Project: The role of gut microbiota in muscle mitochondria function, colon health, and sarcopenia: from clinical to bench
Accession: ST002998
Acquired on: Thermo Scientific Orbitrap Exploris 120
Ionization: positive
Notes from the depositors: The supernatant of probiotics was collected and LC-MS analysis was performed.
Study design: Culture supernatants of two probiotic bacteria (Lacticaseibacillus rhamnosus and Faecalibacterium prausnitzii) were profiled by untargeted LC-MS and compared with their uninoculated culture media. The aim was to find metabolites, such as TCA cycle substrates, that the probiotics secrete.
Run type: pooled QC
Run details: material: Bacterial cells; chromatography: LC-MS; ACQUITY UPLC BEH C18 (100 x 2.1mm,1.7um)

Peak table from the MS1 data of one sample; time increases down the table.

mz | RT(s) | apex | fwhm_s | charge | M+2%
622.4 | 54 | 1.1e6 | 6 | - | -
583.0 | 54 | 9.0e5 | 7 | - | -
314.1 | 54 | 8.3e5 | 4 | - | -
755.0 | 54 | 8.2e5 | 13 | - | -
511.3 | 54 | 6.8e5 | 5 | - | -
146.1 | 54 | 2.3e6 | 7 | - | -
340.2 | 54 | 1.4e6 | 6 | - | -
104.1 | 54 | 1.2e6 | 10 | - | -
597.7 | 54 | 1.1e6 | 9 | - | -
298.1 | 55 | 5.6e6 | 5 | - | -
311.1 | 55 | 1.8e6 | 5 | - | -
489.2 | 55 | 1.2e6 | 5 | - | -
125.1 | 55 | 7.2e5 | 3 | - | -
72.1 | 55 | 7.1e5 | 5 | - | -
757.5 | 55 | 6.9e5 | 7 | - | -
607.1 | 55 | 2.8e6 | 9 | - | -
231.1 | 55 | 1.8e6 | 5 | - | -
228.1 | 56 | 6.6e6 | 5 | 1 | 10
267.1 | 56 | 5.7e6 | 5 | - | -
282.1 | 56 | 5.6e6 | 3 | - | -
901.6 | 56 | 5.6e6 | 13 | - | -
900.6 | 56 | 5.1e6 | 11 | - | -
808.5 | 56 | 4.4e6 | 6 | - | -
290.2 | 56 | 4.3e6 | 5 | - | -
646.1 | 56 | 4.1e6 | 11 | - | -
923.6 | 56 | 3.7e6 | 8 | 1 | -
924.1 | 56 | 3.2e6 | 8 | - | -
768.5 | 56 | 3.0e6 | 3 | 1 | -
887.6 | 56 | 2.6e6 | 6 | - | -
922.6 | 56 | 2.5e6 | 20 | - | -
605.4 | 56 | 2.4e6 | 11 | - | -
821.5 | 56 | 2.4e6 | 12 | - | -
847.5 | 56 | 2.2e6 | 7 | - | -
852.5 | 56 | 2.1e6 | 5 | - | -
82.3 | 56 | 2.1e6 | 4 | - | -
621.4 | 56 | 1.9e6 | 13 | - | -
636.8 | 56 | 1.6e6 | 6 | - | -
909.6 | 56 | 1.3e6 | 14 | - | -
183.1 | 56 | 1.3e6 | 5 | - | -
137.0 | 56 | 1.2e6 | 3 | - | -
910.1 | 56 | 9.5e5 | 11 | - | -
607.7 | 56 | 9.2e5 | 3 | - | -
488.3 | 56 | 7.4e5 | 12 | - | -
960.1 | 57 | 4.1e6 | 15 | - | -
71.7 | 57 | 7.2e5 | 10 | - | -
100.1 | 57 | 6.1e5 | 5 | - | -
211.1 | 57 | 4.9e6 | 6 | - | -
88.1 | 57 | 2.4e6 | 3 | - | -
851.5 | 57 | 1.9e6 | 7 | - | -
371.2 | 58 | 3.6e6 | 7 | - | -
91.1 | 58 | 3.1e6 | 2 | - | -
193.2 | 59 | 6.0e6 | 5 | - | -
469.2 | 59 | 3.6e6 | 5 | - | -
923.1 | 59 | 3.0e6 | 15 | - | -
845.4 | 59 | 2.4e6 | 7 | 1 | -
936.1 | 59 | 2.2e6 | 5 | - | -
91.6 | 59 | 1.7e6 | 7 | - | -
957.6 | 59 | 1.7e6 | 5 | - | -
82.3 | 59 | 1.7e6 | 5 | - | -
565.2 | 59 | 1.5e6 | 3 | - | -
946.1 | 59 | 1.2e6 | 4 | - | -
118.1 | 59 | 1.1e6 | 11 | - | -
157.1 | 59 | 1.0e6 | 3 | - | -
829.4 | 59 | 4.1e6 | 7 | 1 | -
151.1 | 59 | 3.8e6 | 3 | - | -
745.4 | 59 | 2.3e6 | 8 | - | -
761.4 | 59 | 2.0e6 | 6 | - | -
214.1 | 59 | 7.5e5 | 5 | - | -
498.3 | 60 | 6.0e6 | 3 | - | -
476.8 | 60 | 4.4e6 | 2 | - | -
175.1 | 60 | 4.1e6 | 3 | - | -
891.6 | 60 | 2.8e6 | 6 | - | -
630.1 | 60 | 1.8e6 | 7 | - | -
531.3 | 60 | 1.1e6 | 5 | - | -
91.7 | 60 | 6.4e5 | 7 | - | -
70.1 | 61 | 1.3e6 | 7 | - | -
392.7 | 62 | 4.8e6 | 11 | - | -
110.1 | 62 | 2.3e6 | 6 | - | -
99.1 | 62 | 7.1e5 | 12 | - | -
164.8 | 62 | 6.7e5 | 7 | - | -
982.1 | 63 | 2.5e6 | 12 | - | -
789.4 | 63 | 2.1e6 | 7 | - | -
874.5 | 63 | 1.4e6 | 5 | - | -
602.1 | 63 | 9.3e5 | 8 | - | -
179.2 | 64 | 5.1e6 | 7 | - | -
434.8 | 64 | 4.8e6 | 13 | - | -
621.1 | 64 | 1.5e6 | 15 | - | -
154.1 | 64 | 1.1e6 | 3 | - | -
86.1 | 64 | 6.3e5 | 9 | - | -
873.5 | 65 | 2.6e6 | 9 | - | -
457.3 | 65 | 1.3e6 | 11 | - | -
902.6 | 65 | 9.4e5 | 17 | - | -
812.5 | 65 | 8.0e5 | 7 | - | -
889.4 | 66 | 1.2e6 | 7 | - | -
629.7 | 66 | 1.1e6 | 14 | - | -
896.5 | 66 | 8.9e5 | 5 | - | -
96.4 | 66 | 7.0e5 | 9 | - | -
661.1 | 67 | 1.8e6 | 13 | - | -
844.0 | 67 | 1.5e6 | 8 | - | -
108.1 | 67 | 1.2e6 | 11 | - | -
